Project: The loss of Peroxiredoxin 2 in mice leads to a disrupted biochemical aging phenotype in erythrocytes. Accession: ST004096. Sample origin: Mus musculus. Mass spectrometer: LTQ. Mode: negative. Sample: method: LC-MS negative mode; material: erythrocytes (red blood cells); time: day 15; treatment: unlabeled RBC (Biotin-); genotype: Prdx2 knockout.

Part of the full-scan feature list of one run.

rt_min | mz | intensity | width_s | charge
5.42 | 861.3 | 3.6e3 | 2 | -
5.42 | 642.4 | 3.4e3 | 4 | -
5.42 | 795.3 | 3.2e3 | 5 | -
5.42 | 236.4 | 3.0e3 | 3 | -
5.42 | 691.6 | 7.8e3 | 5 | -
5.42 | 636.0 | 5.8e3 | 5 | -
5.42 | 526.9 | 5.2e3 | 3 | -
5.42 | 444.0 | 5.0e3 | 2 | -
5.42 | 528.1 | 4.6e3 | 3 | -
5.42 | 618.2 | 4.5e3 | 1 | -
5.42 | 589.7 | 4.3e3 | 2 | -
5.42 | 868.4 | 2.9e3 | 5 | -
5.42 | 725.2 | 2.8e3 | 2 | -
5.42 | 224.2 | 2.6e3 | 6 | -
5.43 | 645.8 | 1.1e4 | 2 | -
5.43 | 387.1 | 1.1e4 | 5 | -
5.43 | 361.3 | 1.0e4 | 1 | -
5.43 | 516.5 | 9.8e3 | 3 | -
5.43 | 720.7 | 9.5e3 | 3 | 1
5.43 | 235.2 | 9.1e3 | 4 | -
5.43 | 678.9 | 8.9e3 | 6 | -
5.43 | 571.3 | 8.7e3 | 3 | -
5.43 | 670.6 | 7.1e3 | 4 | -
5.43 | 464.6 | 5.3e3 | 4 | -
5.43 | 843.2 | 4.8e3 | 3 | -
5.43 | 902.5 | 4.7e3 | 9 | -
5.43 | 696.6 | 4.1e3 | 4 | -
5.43 | 577.6 | 3.4e3 | 3 | -
5.43 | 675.5 | 3.4e3 | 3 | -
5.43 | 488.2 | 2.4e3 | 3 | -
5.43 | 366.3 | 1.2e4 | 3 | -
5.43 | 364.2 | 1.2e4 | 3 | -
5.43 | 367.3 | 9.3e3 | 4 | -
5.43 | 692.7 | 8.7e3 | 7 | -
5.43 | 526.5 | 8.6e3 | 2 | -
5.43 | 595.5 | 7.9e3 | 5 | -
5.43 | 599.3 | 7.5e3 | 5 | -
5.43 | 805.2 | 7.3e3 | 2 | -
5.43 | 557.4 | 6.8e3 | 5 | -
5.43 | 689.7 | 5.8e3 | 3 | -
5.43 | 860.5 | 5.8e3 | 4 | -
5.43 | 736.6 | 5.4e3 | 3 | -
5.43 | 463.4 | 5.3e3 | 7 | -
5.43 | 635.7 | 4.6e3 | 3 | -
5.44 | 349.3 | 1.2e4 | 2 | -
5.44 | 348.4 | 9.8e3 | 3 | -
5.44 | 388.7 | 9.1e3 | 3 | -
5.44 | 399.5 | 8.7e3 | 3 | -
5.44 | 625.1 | 7.5e3 | 2 | -
5.44 | 471.3 | 7.5e3 | 11 | -
5.44 | 534.3 | 7.4e3 | 1 | -
5.44 | 667.0 | 7.2e3 | 3 | -
5.44 | 456.7 | 6.8e3 | 8 | -
5.44 | 342.5 | 6.4e3 | 3 | -
5.44 | 493.4 | 6.4e3 | 3 | -
5.44 | 596.4 | 6.3e3 | 3 | -
5.44 | 334.7 | 5.6e3 | 3 | -
5.44 | 533.4 | 5.4e3 | 4 | -
5.44 | 593.3 | 5.3e3 | 3 | -
5.44 | 622.6 | 5.3e3 | 6 | -
5.44 | 609.5 | 4.6e3 | 4 | -
5.44 | 792.4 | 4.4e3 | 2 | -
5.44 | 193.2 | 4.3e3 | 19 | -
5.44 | 226.2 | 4.3e3 | 5 | -
5.44 | 700.5 | 3.4e3 | 3 | -
5.44 | 603.5 | 3.2e3 | 7 | -
5.45 | 593.7 | 8.9e3 | 3 | -
5.45 | 650.7 | 7.4e3 | 6 | -
5.45 | 477.6 | 7.2e3 | 5 | -
5.45 | 638.9 | 6.3e3 | 2 | -
5.45 | 872.3 | 5.8e3 | 3 | -
5.45 | 458.5 | 5.2e3 | 4 | -
5.45 | 204.2 | 3.6e3 | 4 | -
5.45 | 590.5 | 1.0e4 | 5 | 1
5.45 | 592.6 | 9.5e3 | 3 | -
5.45 | 632.6 | 8.9e3 | 4 | -
5.45 | 358.6 | 8.5e3 | 5 | -
5.45 | 337.3 | 8.4e3 | 8 | -
5.45 | 231.2 | 8.2e3 | 7 | -
5.45 | 661.6 | 8.1e3 | 9 | -
5.45 | 230.2 | 7.9e3 | 6 | -
5.45 | 664.7 | 7.0e3 | 2 | 1
5.45 | 459.3 | 6.0e3 | 3 | -
5.45 | 639.7 | 4.6e3 | 4 | -
5.45 | 597.4 | 4.1e3 | 2 | -
5.45 | 170.1 | 4.0e3 | 2 | -
5.45 | 486.5 | 2.5e3 | 3 | -
5.46 | 647.6 | 1.2e4 | 6 | -
5.46 | 719.6 | 1.1e4 | 8 | -
5.46 | 638.2 | 1.0e4 | 1 | -
5.46 | 194.3 | 6.7e3 | 4 | -
5.46 | 136.3 | 5.7e3 | 13 | -
5.46 | 476.7 | 5.4e3 | 4 | -
5.46 | 548.7 | 4.3e3 | 3 | -
5.46 | 188.2 | 4.2e3 | 7 | -
5.46 | 710.4 | 3.7e3 | 3 | -
5.46 | 397.3 | 1.1e4 | 4 | -
5.46 | 375.3 | 1.1e4 | 7 | -
5.46 | 400.4 | 9.6e3 | 5 | -
5.46 | 693.9 | 8.4e3 | 6 | -
